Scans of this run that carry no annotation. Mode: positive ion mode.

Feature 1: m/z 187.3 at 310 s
peak_list = [
    (81.2,29),
    (85.1,19),
    (95.1,46),
    (109.2,35),
    (127.2,100),
    (137.2,9),
    (155.2,15),
    (169.3,7),
    (172.3,29),
    (187.3,18)
]

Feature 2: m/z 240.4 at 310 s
peak_list = [
    (59.1,100),
    (89.1,3),
    (103.2,94),
    (133.2,2),
    (147.2,15),
    (208.3,7),
    (223.4,14),
    (240.3,7),
    (240.4,2),
    (240.4,2)
]

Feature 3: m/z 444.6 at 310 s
peak_list = [
    (363.5,44),
    (363.5,46),
    (381.5,51),
    (391.5,53),
    (391.5,90),
    (409.5,100),
    (409.6,91),
    (427.5,42),
    (427.6,45),
    (444.6,55)
]

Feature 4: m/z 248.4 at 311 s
peak_list = [
    (59.1,5),
    (120.2,100),
    (121.2,5),
    (131.2,3),
    (163.2,6),
    (180.3,92),
    (191.3,8),
    (219.3,6),
    (233.4,2),
    (234.3,4)
]

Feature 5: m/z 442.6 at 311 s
peak_list = [
    (345.5,43),
    (363.5,34),
    (363.5,46),
    (381.5,40),
    (391.5,39),
    (391.5,74),
    (409.5,92),
    (409.6,100),
    (427.5,52),
    (427.6,50)
]

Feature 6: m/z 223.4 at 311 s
peak_list = [
    (59.1,100),
    (103.2,38),
    (114.1,27),
    (142.1,17),
    (164.2,8),
    (205.3,11),
    (223.3,11),
    (223.3,12),
    (223.4,15),
    (223.4,14)
]

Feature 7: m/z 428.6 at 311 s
peak_list = [
    (347.5,56),
    (347.5,31),
    (365.5,42),
    (375.5,44),
    (375.5,45),
    (393.5,100),
    (393.5,64),
    (411.5,83),
    (428.6,37),
    (428.6,30)
]

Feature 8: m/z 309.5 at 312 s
peak_list = [
    (59.1,15),
    (102.2,26),
    (120.2,100),
    (162.2,55),
    (277.4,24),
    (277.4,23),
    (292.4,19),
    (309.5,56),
    (309.5,74),
    (309.5,19)
]

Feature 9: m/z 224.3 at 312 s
peak_list = [
    (79.1,11),
    (93.2,29),
    (114.1,40),
    (121.2,10),
    (142.1,20),
    (165.2,17),
    (224.3,10),
    (224.4,67),
    (224.4,23),
    (224.4,100)
]

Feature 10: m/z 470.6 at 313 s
peak_list = [
    (173.5,33),
    (371.5,30),
    (389.5,47),
    (407.5,42),
    (417.5,54),
    (435.6,100),
    (436.6,27),
    (452.6,27),
    (453.6,71),
    (470.7,62)
]

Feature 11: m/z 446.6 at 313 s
peak_list = [
    (365.5,40),
    (383.5,36),
    (393.5,47),
    (393.5,39),
    (411.5,67),
    (411.6,41),
    (429.6,26),
    (446.6,59),
    (446.7,100),
    (446.7,38)
]

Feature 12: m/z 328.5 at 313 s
peak_list = [
    (59.1,20),
    (89.1,26),
    (117.2,100),
    (133.2,14),
    (161.2,6),
    (177.3,6),
    (311.5,21),
    (328.5,11),
    (328.5,7),
    (328.5,9)
]

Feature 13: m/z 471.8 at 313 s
peak_list = [
    (87.1,9),
    (89.1,14),
    (133.2,12),
    (358.6,13),
    (419.5,13),
    (437.5,10),
    (437.6,20),
    (455.6,9),
    (455.7,43),
    (471.8,100)
]

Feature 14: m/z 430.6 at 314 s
peak_list = [
    (89.1,100),
    (133.2,65),
    (351.5,49),
    (369.5,47),
    (379.5,54),
    (379.5,77),
    (397.5,98),
    (397.5,90),
    (415.6,52),
    (415.7,48)
]

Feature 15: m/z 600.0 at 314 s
peak_list = [
    (102.2,46),
    (173.5,39),
    (202.3,27),
    (216.3,20),
    (219.3,13),
    (298.5,13),
    (385.7,19),
    (582.8,12),
    (599.8,11),
    (600.0,100)
]

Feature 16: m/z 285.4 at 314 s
peak_list = [
    (61.1,18),
    (91.1,8),
    (93.2,5),
    (97.2,5),
    (119.2,17),
    (173.5,6),
    (225.4,14),
    (285.4,100),
    (285.5,8),
    (285.5,10)
]

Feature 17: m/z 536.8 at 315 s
peak_list = [
    (116.2,24),
    (138.2,67),
    (144.2,30),
    (173.5,23),
    (176.3,100),
    (186.3,21),
    (301.4,33),
    (319.5,27),
    (329.5,25),
    (536.8,25)
]

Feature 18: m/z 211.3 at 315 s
peak_list = [
    (95.1,27),
    (109.2,27),
    (111.2,26),
    (119.2,26),
    (147.2,48),
    (151.2,37),
    (165.3,100),
    (179.2,24),
    (193.3,65),
    (211.3,36)
]

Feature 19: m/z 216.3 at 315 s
peak_list = [
    (55.1,56),
    (57.1,38),
    (83.1,56),
    (101.2,19),
    (111.2,100),
    (115.2,39),
    (129.2,76),
    (157.2,21),
    (173.5,51),
    (185.3,23)
]

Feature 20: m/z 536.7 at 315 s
peak_list = [
    (116.2,21),
    (138.2,61),
    (144.2,26),
    (168.2,20),
    (173.5,25),
    (176.3,100),
    (186.3,19),
    (301.4,26),
    (319.5,27),
    (329.5,24)
]

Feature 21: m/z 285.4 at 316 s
peak_list = [
    (61.1,13),
    (91.1,7),
    (97.2,6),
    (105.2,6),
    (109.2,7),
    (119.2,18),
    (225.4,13),
    (285.4,100),
    (285.5,14),
    (285.5,13)
]

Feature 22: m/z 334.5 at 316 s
peak_list = [
    (176.3,2),
    (182.3,4),
    (288.5,2),
    (303.4,2),
    (316.5,13),
    (317.5,2),
    (334.5,2),
    (334.5,9),
    (334.5,100),
    (334.6,6)
]

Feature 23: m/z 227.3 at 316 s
peak_list = [
    (93.2,3),
    (107.2,88),
    (121.2,3),
    (139.2,4),
    (149.2,2),
    (153.2,33),
    (167.2,100),
    (181.3,3),
    (227.4,2),
    (227.4,2)
]

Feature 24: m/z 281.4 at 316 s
peak_list = [
    (56.1,6),
    (74.1,40),
    (120.2,76),
    (180.3,100),
    (221.3,17),
    (249.4,11),
    (263.4,7),
    (264.4,7),
    (281.4,33),
    (281.5,27)
]

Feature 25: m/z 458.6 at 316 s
peak_list = [
    (359.5,26),
    (377.5,43),
    (395.5,34),
    (405.5,45),
    (405.6,33),
    (423.5,100),
    (423.6,45),
    (424.6,23),
    (441.6,43),
    (458.6,29)
]

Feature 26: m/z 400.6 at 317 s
peak_list = [
    (303.4,45),
    (321.4,57),
    (321.5,53),
    (339.4,55),
    (349.4,47),
    (349.5,70),
    (367.5,98),
    (367.5,100),
    (385.5,48),
    (385.5,49)
]

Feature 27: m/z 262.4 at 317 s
peak_list = [
    (69.1,13),
    (86.2,12),
    (149.2,14),
    (174.2,5),
    (199.3,5),
    (202.3,18),
    (217.3,40),
    (220.3,23),
    (234.4,16),
    (262.4,100)
]

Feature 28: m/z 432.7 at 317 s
peak_list = [
    (87.1,5),
    (89.1,100),
    (133.2,79),
    (134.2,4),
    (177.3,24),
    (221.4,5),
    (371.6,5),
    (415.7,65),
    (416.7,12),
    (432.7,7)
]

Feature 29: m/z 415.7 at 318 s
peak_list = [
    (89.1,76),
    (123.2,29),
    (133.2,52),
    (216.3,100),
    (335.4,30),
    (363.5,34),
    (363.5,24),
    (381.5,61),
    (381.5,27),
    (399.5,26)
]

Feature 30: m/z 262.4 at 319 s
peak_list = [
    (69.1,14),
    (86.2,13),
    (149.2,13),
    (173.3,5),
    (199.3,6),
    (202.3,18),
    (217.3,44),
    (220.3,24),
    (234.4,19),
    (262.4,100)
]

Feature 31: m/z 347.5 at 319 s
peak_list = [
    (124.2,8),
    (169.3,13),
    (218.3,8),
    (273.4,14),
    (289.4,12),
    (316.5,12),
    (347.5,51),
    (347.5,100),
    (347.5,27),
    (347.6,10)
]

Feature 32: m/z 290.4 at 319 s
peak_list = [
    (101.2,18),
    (109.2,20),
    (111.2,14),
    (127.2,25),
    (139.2,17),
    (167.3,16),
    (169.3,100),
    (227.4,28),
    (273.4,14),
    (290.5,13)
]

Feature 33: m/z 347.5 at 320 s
peak_list = [
    (169.3,13),
    (218.3,7),
    (273.4,16),
    (289.4,15),
    (329.4,7),
    (329.5,7),
    (347.5,48),
    (347.5,100),
    (347.5,38),
    (347.6,10)
]

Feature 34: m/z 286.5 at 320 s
peak_list = [
    (86.2,10),
    (127.2,6),
    (169.3,6),
    (173.5,7),
    (223.3,5),
    (251.4,5),
    (286.4,10),
    (286.5,100),
    (286.5,8),
    (286.5,7)
]

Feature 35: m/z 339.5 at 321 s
peak_list = [
    (103.1,29),
    (103.2,7),
    (117.2,100),
    (173.5,8),
    (267.4,7),
    (279.4,5),
    (282.4,5),
    (307.4,10),
    (325.5,9),
    (325.5,6)
]

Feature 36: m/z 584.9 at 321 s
peak_list = [
    (112.2,35),
    (124.2,100),
    (126.2,50),
    (156.3,37),
    (170.2,56),
    (173.5,57),
    (174.3,54),
    (188.3,94),
    (584.8,26),
    (584.9,36)
]

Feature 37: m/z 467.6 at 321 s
peak_list = [
    (415.6,26),
    (433.5,28),
    (433.6,47),
    (449.6,24),
    (450.6,31),
    (451.6,25),
    (451.6,32),
    (467.6,24),
    (467.7,100),
    (467.7,33)
]

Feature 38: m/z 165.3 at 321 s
peak_list = [
    (79.1,37),
    (95.1,36),
    (105.2,37),
    (119.2,52),
    (121.2,70),
    (123.2,91),
    (124.2,85),
    (137.2,49),
    (147.2,43),
    (165.3,100)
]

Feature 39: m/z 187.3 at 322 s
peak_list = [
    (67.1,8),
    (79.1,26),
    (81.2,44),
    (95.2,73),
    (105.2,18),
    (123.2,100),
    (141.2,14),
    (151.2,19),
    (169.3,9),
    (187.3,10)
]

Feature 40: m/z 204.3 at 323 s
peak_list = [
    (79.1,22),
    (81.2,36),
    (95.2,54),
    (123.2,100),
    (141.2,34),
    (151.2,28),
    (169.3,28),
    (187.3,79),
    (204.3,41),
    (204.4,30)
]

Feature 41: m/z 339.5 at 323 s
peak_list = [
    (88.1,9),
    (175.3,3),
    (203.3,3),
    (251.4,31),
    (265.4,9),
    (280.4,3),
    (309.5,8),
    (324.5,34),
    (339.5,5),
    (339.5,100)
]

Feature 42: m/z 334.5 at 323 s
peak_list = [
    (124.2,3),
    (303.4,3),
    (316.5,19),
    (317.4,2),
    (317.5,2),
    (317.5,3),
    (334.5,3),
    (334.5,11),
    (334.5,100),
    (334.6,9)
]

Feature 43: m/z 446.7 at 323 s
peak_list = [
    (87.1,24),
    (89.1,63),
    (103.1,100),
    (133.2,47),
    (147.2,15),
    (177.3,17),
    (411.5,15),
    (429.7,56),
    (446.7,25),
    (446.7,20)
]

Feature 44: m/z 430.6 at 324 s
peak_list = [
    (246.2,37),
    (331.4,31),
    (349.5,43),
    (363.5,29),
    (367.5,37),
    (373.2,81),
    (377.5,58),
    (395.5,100),
    (413.6,50),
    (430.7,41)
]

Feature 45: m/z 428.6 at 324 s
peak_list = [
    (329.5,33),
    (347.5,49),
    (365.5,44),
    (375.5,48),
    (375.5,59),
    (393.5,100),
    (393.5,68),
    (411.5,71),
    (411.6,40),
    (428.6,50)
]

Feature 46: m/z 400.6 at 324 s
peak_list = [
    (305.4,29),
    (319.4,37),
    (337.5,48),
    (347.5,42),
    (347.5,32),
    (365.5,100),
    (365.5,38),
    (383.5,71),
    (400.6,27),
    (400.6,49)
]

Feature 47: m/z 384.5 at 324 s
peak_list = [
    (289.4,34),
    (303.4,57),
    (331.4,58),
    (349.5,100),
    (349.5,34),
    (366.5,35),
    (367.5,80),
    (384.5,45),
    (384.5,67),
    (384.6,42)
]

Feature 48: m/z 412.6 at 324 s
peak_list = [
    (317.4,34),
    (331.4,53),
    (349.5,51),
    (359.5,43),
    (377.5,100),
    (377.5,39),
    (395.5,89),
    (412.6,85),
    (412.6,73),
    (412.6,35)
]

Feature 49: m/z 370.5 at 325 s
peak_list = [
    (173.5,34),
    (277.4,36),
    (291.4,58),
    (309.4,44),
    (310.5,30),
    (319.4,56),
    (319.5,31),
    (337.4,40),
    (337.5,100),
    (355.5,59)
]

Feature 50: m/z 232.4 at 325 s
peak_list = [
    (69.1,36),
    (87.1,8),
    (96.2,10),
    (114.2,100),
    (129.2,20),
    (146.3,47),
    (200.3,12),
    (214.4,25),
    (232.4,20),
    (232.4,7)
]

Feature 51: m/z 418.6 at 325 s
peak_list = [
    (132.2,26),
    (241.4,26),
    (323.4,26),
    (337.5,30),
    (355.5,26),
    (365.5,51),
    (383.5,70),
    (418.6,60),
    (418.6,100),
    (418.7,28)
]

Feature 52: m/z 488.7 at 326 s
peak_list = [
    (407.5,50),
    (421.5,36),
    (435.6,68),
    (435.6,54),
    (453.6,100),
    (453.6,57),
    (454.6,32),
    (471.6,41),
    (488.7,55),
    (488.7,42)
]

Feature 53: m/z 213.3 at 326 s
peak_list = [
    (79.1,21),
    (91.1,25),
    (93.2,62),
    (107.2,16),
    (107.2,21),
    (117.2,34),
    (121.2,31),
    (135.2,100),
    (153.2,15),
    (163.2,61)
]

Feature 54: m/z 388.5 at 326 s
peak_list = [
    (307.4,25),
    (325.5,18),
    (326.3,20),
    (335.4,24),
    (353.5,50),
    (371.4,45),
    (371.5,23),
    (388.6,24),
    (388.6,100),
    (388.6,42)
]

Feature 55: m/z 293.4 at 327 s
peak_list = [
    (122.2,12),
    (124.2,36),
    (234.3,5),
    (248.4,16),
    (261.4,6),
    (262.4,7),
    (275.4,7),
    (276.4,7),
    (293.4,100),
    (293.5,16)
]

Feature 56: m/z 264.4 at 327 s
peak_list = [
    (109.2,71),
    (123.2,24),
    (127.2,29),
    (169.3,59),
    (183.3,57),
    (229.3,29),
    (232.3,35),
    (264.4,71),
    (264.4,47),
    (264.5,100)
]

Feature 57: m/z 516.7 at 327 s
peak_list = [
    (89.1,49),
    (99.1,23),
    (133.2,38),
    (173.5,23),
    (463.6,28),
    (481.6,29),
    (481.6,38),
    (482.6,21),
    (499.8,100),
    (516.7,21)
]

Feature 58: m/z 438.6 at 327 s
peak_list = [
    (136.2,25),
    (357.5,23),
    (375.5,21),
    (403.5,38),
    (407.5,25),
    (421.6,55),
    (438.6,21),
    (438.6,69),
    (438.6,100),
    (438.7,45)
]

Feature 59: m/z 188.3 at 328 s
peak_list = [
    (55.1,34),
    (79.1,15),
    (83.2,26),
    (97.2,35),
    (107.2,34),
    (125.2,34),
    (135.2,20),
    (142.3,22),
    (153.2,19),
    (170.3,100)
]

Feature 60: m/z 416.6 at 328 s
peak_list = [
    (321.4,30),
    (335.4,48),
    (353.5,44),
    (363.5,48),
    (363.5,35),
    (381.5,100),
    (381.5,49),
    (399.5,50),
    (416.6,59),
    (416.7,35)
]

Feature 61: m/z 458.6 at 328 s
peak_list = [
    (89.1,42),
    (377.5,41),
    (395.5,41),
    (405.5,56),
    (405.6,56),
    (423.5,100),
    (423.6,65),
    (441.6,51),
    (458.6,35),
    (458.7,30)
]

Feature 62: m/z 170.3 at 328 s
peak_list = [
    (55.1,100),
    (79.1,42),
    (83.2,58),
    (97.2,62),
    (107.2,60),
    (124.2,35),
    (125.2,53),
    (135.2,24),
    (142.3,26),
    (170.3,60)
]

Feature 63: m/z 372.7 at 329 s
peak_list = [
    (89.1,11),
    (114.2,26),
    (117.2,28),
    (146.3,13),
    (242.4,33),
    (259.5,25),
    (337.5,11),
    (355.6,12),
    (372.6,15),
    (372.7,100)
]

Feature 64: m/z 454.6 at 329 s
peak_list = [
    (173.5,25),
    (373.5,40),
    (401.5,45),
    (401.6,26),
    (419.5,100),
    (419.6,27),
    (437.6,81),
    (454.6,55),
    (454.7,69),
    (454.7,29)
]

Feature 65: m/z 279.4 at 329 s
peak_list = [
    (72.2,100),
    (120.2,23),
    (201.2,4),
    (219.3,14),
    (247.4,6),
    (266.4,6),
    (279.4,32),
    (279.4,13),
    (279.4,26),
    (279.5,4)
]

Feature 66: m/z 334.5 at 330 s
peak_list = [
    (120.2,30),
    (123.2,6),
    (142.2,5),
    (176.3,11),
    (303.4,7),
    (334.5,5),
    (334.5,11),
    (334.5,7),
    (334.5,100),
    (334.6,21)
]

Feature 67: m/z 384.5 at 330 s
peak_list = [
    (289.4,31),
    (303.4,49),
    (321.5,48),
    (331.4,45),
    (349.5,100),
    (367.5,71),
    (384.5,31),
    (384.5,43),
    (384.6,55),
    (384.6,34)
]

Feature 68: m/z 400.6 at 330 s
peak_list = [
    (170.2,82),
    (319.4,53),
    (337.5,49),
    (347.5,46),
    (347.5,35),
    (365.5,100),
    (365.5,42),
    (383.5,74),
    (400.6,35),
    (400.6,44)
]

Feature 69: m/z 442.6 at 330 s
peak_list = [
    (345.5,33),
    (349.5,28),
    (363.5,27),
    (363.5,39),
    (373.5,31),
    (377.5,31),
    (391.5,63),
    (409.5,52),
    (409.6,100),
    (427.6,51)
]

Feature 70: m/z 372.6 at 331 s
peak_list = [
    (89.1,30),
    (114.2,7),
    (117.2,100),
    (133.2,22),
    (161.2,11),
    (242.4,8),
    (259.5,6),
    (355.5,27),
    (372.6,8),
    (372.7,28)
]

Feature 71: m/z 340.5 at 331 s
peak_list = [
    (88.1,79),
    (103.1,21),
    (175.3,21),
    (203.3,36),
    (208.3,21),
    (250.4,14),
    (280.4,20),
    (340.5,100),
    (340.5,50),
    (340.6,15)
]

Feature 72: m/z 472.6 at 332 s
peak_list = [
    (359.5,31),
    (373.5,30),
    (377.5,32),
    (391.5,50),
    (405.5,30),
    (419.5,66),
    (437.6,100),
    (437.6,42),
    (455.6,44),
    (472.7,54)
]

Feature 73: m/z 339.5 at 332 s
peak_list = [
    (88.1,100),
    (175.3,29),
    (203.3,38),
    (279.4,25),
    (280.4,41),
    (307.4,40),
    (308.4,33),
    (322.4,43),
    (339.5,57),
    (339.5,68)
]

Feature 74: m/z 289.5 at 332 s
peak_list = [
    (84.1,35),
    (86.2,100),
    (144.2,14),
    (146.3,80),
    (257.4,53),
    (272.4,10),
    (289.4,10),
    (289.4,27),
    (289.5,13),
    (289.5,14)
]

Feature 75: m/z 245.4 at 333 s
peak_list = [
    (55.1,9),
    (72.2,100),
    (86.2,38),
    (146.3,51),
    (173.5,2),
    (185.3,3),
    (245.4,6),
    (245.4,1),
    (245.4,1),
    (245.4,5)
]

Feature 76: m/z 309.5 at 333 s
peak_list = [
    (84.1,18),
    (86.2,38),
    (120.2,100),
    (136.2,18),
    (179.2,19),
    (180.3,59),
    (196.3,44),
    (292.4,19),
    (309.5,27),
    (309.5,43)
]

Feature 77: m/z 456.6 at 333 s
peak_list = [
    (357.5,32),
    (375.5,39),
    (389.5,31),
    (393.5,32),
    (393.5,40),
    (403.5,67),
    (421.5,47),
    (421.6,100),
    (439.6,63),
    (456.6,47)
]

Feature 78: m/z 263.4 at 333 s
peak_list = [
    (96.2,5),
    (110.2,6),
    (152.2,18),
    (222.3,5),
    (231.3,5),
    (245.4,5),
    (263.4,6),
    (263.4,100),
    (263.4,9),
    (263.4,12)
]

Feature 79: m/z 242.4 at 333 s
peak_list = [
    (122.2,40),
    (138.2,21),
    (150.2,37),
    (164.3,23),
    (166.3,22),
    (192.3,23),
    (210.3,37),
    (224.4,100),
    (242.4,23),
    (242.4,83)
]

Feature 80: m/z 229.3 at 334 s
peak_list = [
    (99.1,57),
    (105.2,85),
    (109.2,58),
    (123.2,42),
    (133.2,44),
    (137.2,63),
    (151.2,100),
    (165.3,64),
    (169.3,52),
    (193.3,43)
]

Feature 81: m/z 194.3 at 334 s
peak_list = [
    (93.2,38),
    (107.2,10),
    (110.2,11),
    (111.2,50),
    (135.2,22),
    (153.2,50),
    (176.3,17),
    (194.3,23),
    (194.3,100),
    (194.4,22)
]

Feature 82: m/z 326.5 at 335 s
peak_list = [
    (80.1,19),
    (95.2,15),
    (161.3,17),
    (175.3,19),
    (262.4,15),
    (280.4,90),
    (326.4,19),
    (326.5,100),
    (326.5,25),
    (326.6,17)
]

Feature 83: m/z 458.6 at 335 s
peak_list = [
    (377.5,47),
    (395.5,37),
    (405.5,59),
    (405.6,57),
    (423.5,100),
    (423.6,81),
    (441.6,55),
    (441.6,40),
    (458.7,47),
    (458.7,36)
]

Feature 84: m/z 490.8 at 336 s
peak_list = [
    (87.1,31),
    (89.1,76),
    (103.1,100),
    (133.2,60),
    (437.6,18),
    (455.6,24),
    (473.7,54),
    (474.7,18),
    (490.7,20),
    (490.7,24)
]

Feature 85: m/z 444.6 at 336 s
peak_list = [
    (345.5,25),
    (363.5,25),
    (363.5,42),
    (373.5,26),
    (377.5,26),
    (381.5,24),
    (391.5,62),
    (409.5,46),
    (409.6,100),
    (427.6,46)
]

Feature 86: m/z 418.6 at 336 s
peak_list = [
    (305.4,21),
    (319.4,16),
    (323.4,17),
    (337.5,26),
    (351.5,21),
    (365.5,33),
    (383.5,53),
    (418.6,37),
    (418.6,100),
    (418.7,27)
]

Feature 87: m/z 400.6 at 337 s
peak_list = [
    (305.4,31),
    (319.4,43),
    (337.5,51),
    (347.5,56),
    (347.5,40),
    (365.5,100),
    (365.5,49),
    (383.5,64),
    (400.6,47),
    (400.6,29)
]

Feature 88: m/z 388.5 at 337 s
peak_list = [
    (86.2,50),
    (144.2,23),
    (176.3,100),
    (185.3,38),
    (307.4,26),
    (335.4,26),
    (353.5,44),
    (371.5,22),
    (388.6,74),
    (388.6,35)
]

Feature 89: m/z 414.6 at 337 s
peak_list = [
    (315.4,33),
    (333.5,50),
    (351.5,34),
    (351.5,42),
    (361.5,70),
    (379.5,54),
    (379.5,100),
    (397.5,42),
    (397.5,82),
    (414.6,33)
]

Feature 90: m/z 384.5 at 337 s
peak_list = [
    (215.3,28),
    (289.4,35),
    (303.4,56),
    (321.5,45),
    (331.4,41),
    (349.5,100),
    (349.5,29),
    (367.5,84),
    (384.5,34),
    (384.5,53)
]

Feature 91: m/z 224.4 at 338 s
peak_list = [
    (57.1,3),
    (58.1,4),
    (83.1,2),
    (85.1,3),
    (86.1,16),
    (109.1,3),
    (126.2,21),
    (168.3,100),
    (224.4,2),
    (224.4,45)
]

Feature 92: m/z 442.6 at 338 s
peak_list = [
    (343.5,23),
    (347.5,25),
    (361.5,42),
    (379.5,34),
    (389.5,50),
    (389.5,25),
    (407.5,100),
    (407.6,39),
    (425.6,67),
    (442.6,33)
]

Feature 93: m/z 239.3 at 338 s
peak_list = [
    (133.2,9),
    (161.2,40),
    (179.2,5),
    (179.3,13),
    (180.3,11),
    (189.3,6),
    (193.3,9),
    (207.3,13),
    (221.3,10),
    (239.3,100)
]

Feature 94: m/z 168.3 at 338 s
peak_list = [
    (58.1,22),
    (69.1,8),
    (81.2,7),
    (83.1,8),
    (86.1,39),
    (109.1,15),
    (126.2,48),
    (127.2,7),
    (168.3,100),
    (168.3,8)
]

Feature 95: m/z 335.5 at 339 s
peak_list = [
    (275.4,14),
    (295.4,14),
    (303.4,37),
    (317.5,20),
    (318.4,25),
    (318.5,38),
    (335.5,24),
    (335.5,100),
    (335.5,76),
    (335.6,32)
]

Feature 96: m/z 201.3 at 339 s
peak_list = [
    (95.2,8),
    (105.2,5),
    (123.2,16),
    (141.2,5),
    (145.2,7),
    (151.2,14),
    (159.2,12),
    (185.3,9),
    (186.3,6),
    (201.3,100)
]

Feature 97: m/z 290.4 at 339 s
peak_list = [
    (101.2,19),
    (109.2,20),
    (111.2,15),
    (127.2,26),
    (139.2,17),
    (169.3,100),
    (227.4,28),
    (273.4,17),
    (290.5,19),
    (290.5,23)
]

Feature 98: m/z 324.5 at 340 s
peak_list = [
    (246.4,2),
    (250.4,3),
    (292.4,2),
    (292.4,9),
    (306.4,2),
    (324.4,3),
    (324.5,6),
    (324.5,100),
    (324.5,31),
    (324.6,7)
]

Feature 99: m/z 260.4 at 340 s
peak_list = [
    (71.1,2),
    (99.1,100),
    (158.3,1),
    (169.2,1),
    (201.3,8),
    (229.4,2),
    (260.4,3),
    (260.4,16),
    (260.4,29),
    (260.5,12)
]

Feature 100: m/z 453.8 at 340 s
peak_list = [
    (114.2,10),
    (209.4,15),
    (226.4,6),
    (228.4,6),
    (322.6,24),
    (323.6,3),
    (340.6,3),
    (435.8,48),
    (436.8,11),
    (453.8,100)
]

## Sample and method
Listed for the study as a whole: Synechococcus, environmental samples
Acquired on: Orbitrap ID-X
Extract: PPL solid-phase extraction
Material: marine dissolved organic matter
Method: Orbitrap ID-X, positive mode, MS2
Study: DOM Interlab-LCMS 2021 - lab13
MassIVE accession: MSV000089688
